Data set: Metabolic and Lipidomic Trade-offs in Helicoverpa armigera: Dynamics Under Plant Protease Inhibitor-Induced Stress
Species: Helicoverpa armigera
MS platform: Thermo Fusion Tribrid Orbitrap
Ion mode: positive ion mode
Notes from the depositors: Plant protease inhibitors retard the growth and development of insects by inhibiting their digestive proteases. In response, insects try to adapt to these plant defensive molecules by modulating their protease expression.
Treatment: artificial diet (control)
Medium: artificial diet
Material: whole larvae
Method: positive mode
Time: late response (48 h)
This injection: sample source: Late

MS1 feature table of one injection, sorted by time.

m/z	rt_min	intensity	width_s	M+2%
479.2972	3.37	1.8e5	9	-
1034.6725	3.37	1.2e5	11	-
1055.6525	3.40	5.7e5	21	-
1024.1405	3.40	4.3e5	14	-
981.5911	3.40	3.2e5	18	-
1034.6283	3.40	2.7e5	14	-
794.9786	3.40	2.6e5	23	-
1052.6449	3.40	2.3e5	14	-
783.9875	3.40	2.2e5	16	-
1087.1393	3.40	1.2e5	14	-
456.2996	3.40	1.2e5	11	-
1039.6088	3.40	1.2e5	14	-
1002.6128	3.40	1.1e5	11	-
1045.6215	3.43	8.1e5	32	22
523.3841	3.43	4.1e5	14	-
642.4946	3.43	1.6e5	27	-
828.9730	3.43	1.4e5	14	-
1042.6132	3.43	1.4e5	16	-
1089.6468	3.43	1.3e5	19	-
476.2754	3.43	1.3e5	12	-
280.6546	3.43	1.2e5	11	-
1170.8102	3.43	1.2e5	23	-
358.3312	3.43	1.2e5	18	-
522.4430	3.43	1.1e5	14	-
586.2428	3.43	1.0e5	27	-
1124.6448	3.43	9.2e4	18	-
346.3313	3.46	2.4e5	34	-
562.3080	3.46	1.9e5	29	-
520.3053	3.46	1.5e5	12	-
1168.7971	3.46	1.4e5	21	-
833.6735	3.46	1.2e5	11	-
656.4727	3.46	1.0e5	20	-
1011.1301	3.46	6.9e4	16	-
844.6040	3.49	3.9e5	16	-
344.3520	3.49	2.9e5	11	-
1046.1217	3.49	2.3e5	16	-
841.5763	3.49	1.2e5	11	-
430.2980	3.49	1.2e5	13	-
795.9811	3.49	7.1e4	18	-
312.3258	3.52	7.3e5	20	-
